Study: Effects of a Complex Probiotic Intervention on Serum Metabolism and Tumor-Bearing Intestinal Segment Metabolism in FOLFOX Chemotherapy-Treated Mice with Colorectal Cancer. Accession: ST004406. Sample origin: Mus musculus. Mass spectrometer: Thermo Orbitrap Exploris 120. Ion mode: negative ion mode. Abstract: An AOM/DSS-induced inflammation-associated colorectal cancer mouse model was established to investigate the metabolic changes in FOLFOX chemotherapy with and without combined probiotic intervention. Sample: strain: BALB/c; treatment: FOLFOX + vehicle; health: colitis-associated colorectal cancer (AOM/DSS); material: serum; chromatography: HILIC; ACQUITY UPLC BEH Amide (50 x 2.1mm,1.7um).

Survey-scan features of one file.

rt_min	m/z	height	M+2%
0.58	808.619	1.5e6	-
0.58	924.556	1.5e6	-
0.58	838.557	1.5e6	-
0.58	577.481	1.3e6	-
0.58	575.466	1.2e6	-
0.58	194.048	1.1e6	-
0.58	83.505	1.0e6	-
0.58	86.284	1.0e6	-
0.58	365.195	9.6e5	-
0.58	956.621	8.4e5	-
0.58	810.506	7.6e5	-
0.58	201.112	7.3e5	-
0.58	336.147	6.7e5	-
0.58	765.561	5.7e5	-
0.58	209.031	5.6e5	-
0.58	86.396	5.4e5	-
0.58	265.107	4.9e5	-
0.58	529.329	4.3e5	-
0.58	591.461	4.3e5	-
0.58	86.620	3.3e5	-
0.59	80.279	2.1e6	-
0.59	301.103	1.7e6	-
0.59	786.504	1.6e6	-
0.59	900.557	1.4e6	-
0.59	744.494	1.3e6	-
0.59	83.170	1.0e6	-
0.59	734.509	8.9e5	-
0.59	80.391	8.7e5	-
0.59	535.398	8.5e5	-
0.59	718.478	8.3e5	-
0.59	926.569	7.3e5	-
0.59	93.733	7.0e5	-
0.59	823.563	6.8e5	-
0.59	930.603	6.7e5	-
0.59	763.543	6.2e5	-
0.59	87.837	5.1e5	-
0.59	83.281	4.9e5	-
0.59	915.566	4.6e5	-
0.59	94.069	4.5e5	-
0.59	262.143	3.6e5	-
0.59	573.450	3.3e5	-
0.59	86.732	3.2e5	-
0.59	549.449	2.6e5	-
0.60	720.494	1.5e6	-
0.60	93.621	1.1e6	-
0.60	849.586	7.3e5	-
0.60	833.608	7.0e5	-
0.60	708.493	6.2e5	-
0.60	886.613	5.3e5	-
0.60	83.618	4.7e5	-
0.60	465.356	3.4e5	-
0.60	267.071	3.1e5	-
0.60	173.117	2.4e5	-
0.61	91.066	1.4e6	-
0.61	519.403	7.9e5	-
0.61	858.578	4.2e5	-
0.61	204.145	3.8e5	-
0.61	113.026	2.8e5	-
0.61	113.021	2.8e5	-
0.62	501.298	1.9e6	-
0.62	799.558	8.7e5	-
0.62	145.086	5.1e5	-
0.62	481.278	3.4e5	-
0.62	397.330	3.1e5	-
0.64	85.171	1.2e6	-
0.64	266.138	1.1e6	-
0.64	84.723	1.1e6	-
0.64	712.525	1.1e6	-
0.64	770.565	9.7e5	-
0.64	239.128	9.2e5	-
0.64	696.493	9.2e5	-
0.64	166.050	8.7e5	-
0.64	672.495	8.5e5	-
0.64	686.510	8.2e5	-
0.64	82.056	7.5e5	-
0.64	77.612	6.7e5	-
0.64	77.836	6.6e5	-
0.64	145.050	6.5e5	-
0.64	163.025	6.1e5	-
0.64	80.727	6.1e5	-
0.64	84.834	5.2e5	-
0.64	684.495	5.1e5	-
0.64	593.476	4.9e5	-
0.64	810.630	4.7e5	-
0.64	85.282	4.5e5	-
0.64	254.175	4.5e5	-
0.64	161.998	4.3e5	-
0.64	84.947	3.7e5	-
0.65	899.567	2.0e6	-
0.65	509.237	1.9e6	-
0.65	253.216	1.8e6	-
0.65	303.232	1.7e6	-
0.65	82.504	1.6e6	-
0.65	920.582	1.5e6	-
0.65	142.060	1.3e6	-
0.65	359.185	1.2e6	-
0.65	117.070	1.1e6	-
0.65	906.606	9.8e5	-
0.65	79.390	9.4e5	-
0.65	227.201	8.3e5	-
0.65	277.216	8.3e5	-
0.65	228.159	8.1e5	-
0.65	876.555	8.0e5	-
0.65	252.159	7.8e5	-
0.65	736.489	7.1e5	-
0.65	82.616	7.0e5	-
0.65	690.504	7.0e5	-
0.65	88.064	6.9e5	-
0.65	521.419	6.6e5	-
0.65	80.951	6.5e5	-
0.65	503.263	6.1e5	-
0.65	904.588	6.0e5	-
0.65	183.102	5.9e5	-
0.65	712.489	5.9e5	-
0.65	894.565	5.7e5	-
0.65	127.948	5.7e5	-
0.65	784.619	5.6e5	-
0.65	944.585	5.4e5	-
0.65	760.487	5.2e5	-
0.65	90.950	5.1e5	-
0.65	240.159	4.8e5	-
0.65	214.144	4.2e5	-
0.65	86.024	3.7e5	-
0.65	98.024	3.7e5	-
0.65	136.040	3.7e5	-
0.65	389.268	3.6e5	-
0.65	125.035	3.4e5	-
0.65	88.175	3.4e5	-
0.65	491.372	3.3e5	-
0.65	237.112	3.3e5	-
0.65	855.499	3.2e5	-
0.66	99.008	2.1e6	-
0.66	287.221	2.0e6	-
0.66	862.576	1.7e6	-
0.66	237.060	1.5e6	-
0.66	201.149	1.5e6	-
0.66	507.222	1.5e6	-
0.66	163.039	1.4e6	-
0.66	349.237	1.4e6	-
0.66	283.190	1.2e6	-
0.66	349.149	1.1e6	-
0.66	157.086	1.1e6	-
0.66	888.593	1.0e6	-
0.66	147.011	9.8e5	-
0.66	335.221	9.5e5	-
0.66	795.544	9.4e5	-
0.66	226.144	8.3e5	-
0.66	119.034	8.1e5	-
0.66	892.551	7.8e5	-
0.66	351.216	7.5e5	-
0.66	175.024	7.1e5	-
0.66	339.056	6.8e5	-
0.66	211.097	6.6e5	-
0.66	916.561	6.5e5	-
0.66	107.050	6.3e5	-
0.66	173.008	6.2e5	-
0.66	147.044	6.1e5	-
0.66	199.133	6.0e5	-
0.66	145.014	5.8e5	-
0.66	496.271	5.6e5	-
0.66	241.071	5.6e5	-
0.66	794.538	5.5e5	-
0.66	557.286	5.2e5	-
0.66	327.217	5.1e5	-
0.66	269.247	4.4e5	-
0.66	633.859	4.3e5	-
0.66	199.169	4.2e5	-
0.66	269.174	4.0e5	-
0.66	142.998	3.9e5	-
0.66	520.245	3.9e5	-
0.66	522.422	3.7e5	-
0.66	517.387	3.3e5	-
0.66	250.144	3.3e5	-
0.66	311.167	3.2e5	-
0.66	559.301	3.1e5	-
0.66	153.019	2.9e5	-
0.66	249.024	2.8e5	-
0.67	433.279	1.8e6	-
0.67	555.271	1.6e6	-
0.67	101.060	1.4e6	-
0.67	461.310	1.1e6	-
0.67	761.578	1.1e6	-
0.67	994.617	9.4e5	-
0.67	239.077	9.3e5	-
0.67	496.245	8.0e5	-
0.67	511.252	7.1e5	-
0.67	970.610	7.0e5	-
0.67	125.060	5.3e5	-
0.67	251.095	5.2e5	-
0.67	377.232	5.1e5	-
0.67	245.117	5.0e5	-
0.67	357.263	4.5e5	-
0.67	859.531	4.5e5	-
0.67	268.154	3.9e5	-
0.67	223.045	3.6e5	-
0.67	102.019	3.5e5	-
0.67	79.957	3.4e5	-
0.67	834.579	3.3e5	-
0.67	297.169	2.9e5	-
0.67	964.631	2.7e5	-
